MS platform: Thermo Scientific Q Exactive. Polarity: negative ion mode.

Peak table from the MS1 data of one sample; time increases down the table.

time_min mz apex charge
15.74 148.044 3.3e4 -
15.74 261.134 2.9e4 -
15.75 154.940 6.7e4 -
15.75 280.910 3.9e4 -
15.76 122.035 3.4e4 -
15.77 155.064 6.4e4 -
15.79 141.071 9.8e4 -
15.81 154.940 7.2e4 -
15.81 173.957 6.1e4 -
15.81 236.988 4.2e4 -
15.81 198.983 4.2e4 -
15.83 98.974 6.2e4 -
15.86 269.212 1.2e5 -
15.86 297.244 1.1e5 -
15.86 299.202 9.3e4 -
15.86 155.063 7.8e4 -
15.86 301.217 6.1e4 -
15.86 271.228 5.8e4 -
15.86 303.233 5.4e4 -
15.86 260.910 3.2e4 -
15.87 200.943 1.1e5 -
15.89 154.940 7.9e4 -
15.91 97.000 9.3e4 -
15.92 278.921 5.3e4 -
15.92 372.971 3.5e4 -
15.93 140.963 1.0e5 -
15.93 96.939 9.7e4 -
15.93 94.951 5.2e4 -
15.98 293.997 8.9e4 -
15.98 98.956 2.9e4 -
15.99 96.939 6.9e4 -
15.99 176.944 4.7e4 -
16.00 141.071 9.9e4 -
16.00 97.000 9.8e4 -
16.00 155.064 8.6e4 -
16.00 121.072 3.1e4 -
16.00 78.981 2.9e4 -
16.03 140.963 1.0e5 -
16.03 96.939 9.2e4 -
16.06 97.001 7.8e4 -
16.07 130.061 3.1e5 -
16.07 117.056 2.4e5 -
16.07 124.052 2.3e5 -
16.07 116.035 1.3e5 -
16.07 346.260 1.1e5 -
16.07 105.017 1.1e5 -
16.07 124.040 9.6e4 -
16.07 269.212 9.2e4 -
16.07 164.072 8.9e4 -
16.07 92.034 8.6e4 -
16.07 213.150 8.5e4 -
16.07 165.078 7.9e4 -
16.07 90.028 7.6e4 -
16.07 224.166 7.6e4 -
16.07 151.061 7.2e4 -
16.07 144.067 6.0e4 -
16.07 196.073 5.4e4 -
16.07 271.228 5.2e4 -
16.07 104.021 5.0e4 -
16.07 127.051 4.7e4 -
16.07 138.067 4.5e4 -
16.07 199.009 3.9e4 -
16.07 155.083 3.9e4 -
16.07 132.057 3.5e4 -
16.07 89.051 3.5e4 -
16.07 191.113 3.0e4 -
16.08 154.941 8.0e4 -
16.10 175.946 6.6e4 -
16.10 95.010 5.9e4 -
16.10 98.974 5.6e4 -
16.10 152.986 3.0e4 -
16.14 94.951 5.0e4 -
16.16 140.964 1.0e5 -
16.16 96.939 8.2e4 -
16.16 194.818 3.4e4 -
16.18 141.071 1.0e5 -
16.19 173.957 8.1e4 -
16.25 140.963 9.5e4 -
16.25 154.939 7.9e4 -
16.25 96.939 7.4e4 -
16.28 155.064 8.3e4 -
16.31 121.072 3.3e4 -
16.31 118.051 3.2e4 -
16.32 130.061 1.8e5 -
16.32 124.052 1.2e5 -
16.32 135.051 1.2e5 -
16.32 120.038 6.4e4 -
16.32 165.078 4.9e4 -
16.32 92.035 4.6e4 -
16.32 165.067 4.0e4 -
16.35 140.964 9.8e4 -
16.35 154.941 7.8e4 -
16.35 96.939 7.6e4 -
16.35 94.951 5.5e4 -
16.38 141.071 1.0e5 -
16.38 155.063 9.0e4 -
16.38 97.000 8.0e4 -
16.42 346.260 1.1e5 -
16.42 97.041 1.0e5 -
16.42 141.071 8.2e4 -
16.42 132.057 8.0e4 -
16.42 111.057 7.2e4 -
16.42 125.036 6.6e4 -
16.42 138.067 6.4e4 -
16.42 165.078 6.1e4 -
16.42 137.072 5.3e4 -
16.42 148.063 5.0e4 -
16.42 153.067 4.8e4 -
16.42 153.103 4.3e4 -
16.42 235.182 4.0e4 -
16.42 391.021 3.9e4 -
16.42 152.083 3.9e4 -
16.42 155.083 3.6e4 -
16.42 147.067 3.4e4 -
16.42 112.051 3.4e4 -
16.42 306.077 3.0e4 -
16.52 140.963 1.1e5 -
16.53 96.939 8.2e4 -
16.54 111.020 2.6e5 -
16.54 120.038 6.7e4 -
16.54 77.015 3.0e4 -
16.57 76.970 2.2e5 -
16.62 141.071 9.6e4 -
16.62 140.964 9.4e4 -
16.62 155.064 7.7e4 -
16.62 95.011 6.2e4 -
16.62 194.820 3.1e4 -
16.63 154.941 7.8e4 -
16.63 96.939 6.6e4 -
16.63 94.951 5.6e4 -
16.63 142.996 3.2e4 -
16.66 97.000 7.4e4 -
16.66 196.905 6.8e4 -
16.66 194.993 3.6e4 -
16.70 95.010 6.8e4 -
16.72 154.940 8.7e4 -
16.74 173.957 1.3e5 -
16.83 94.951 7.1e4 -
16.90 140.963 9.7e4 -
16.90 94.951 6.9e4 -
16.90 96.939 6.9e4 -
16.91 154.940 8.6e4 -
16.92 130.061 2.6e5 -
16.92 269.212 2.4e5 -
16.92 124.052 2.0e5 -
16.92 293.176 1.9e5 -
16.92 224.166 1.7e5 -
16.92 297.244 1.5e5 -
16.92 271.228 1.4e5 -
16.92 135.045 1.3e5 -
16.92 99.047 1.3e5 -
16.92 213.150 1.2e5 -
16.92 164.072 9.5e4 -
16.92 135.051 9.2e4 -
16.92 299.202 8.6e4 -
16.92 124.040 8.2e4 -
16.92 303.233 8.1e4 -
16.92 159.103 6.6e4 -
16.92 199.134 6.5e4 -
16.92 165.078 6.4e4 -
16.92 173.118 6.3e4 -
16.92 137.061 6.3e4 -
16.92 144.067 5.6e4 -
16.92 158.082 4.9e4 -
16.92 352.213 4.6e4 -
16.92 279.233 3.7e4 -
16.92 109.030 3.6e4 -
16.92 153.067 3.6e4 -
16.92 111.057 3.6e4 -
16.92 241.108 3.5e4 -
16.92 187.134 3.5e4 -
16.92 132.057 3.4e4 -
16.92 172.098 3.4e4 -
16.92 301.166 3.1e4 -
16.92 172.106 2.9e4 -
16.94 155.064 9.4e4 -
16.94 97.000 7.0e4 -
16.96 76.970 2.4e5 -
16.96 140.964 1.1e5 -
16.96 94.951 7.3e4 -
16.96 96.939 7.2e4 -
16.99 111.020 2.7e5 -
16.99 141.070 1.1e5 -
16.99 346.260 4.8e4 -
16.99 125.036 4.2e4 -
16.99 121.072 3.0e4 -
17.00 157.006 1.1e5 -
17.01 252.924 2.3e5 -
17.01 94.951 7.3e4 -
17.02 127.948 4.5e4 -
17.03 116.035 1.0e5 -
17.03 92.035 7.2e4 -
17.03 77.015 4.9e4 -
17.03 118.051 4.4e4 -
17.04 115.004 3.0e4 -
17.04 140.986 3.0e4 -
17.06 140.963 1.1e5 -
17.06 96.939 7.2e4 -
17.10 271.228 4.8e4 -
17.13 196.910 5.7e4 -
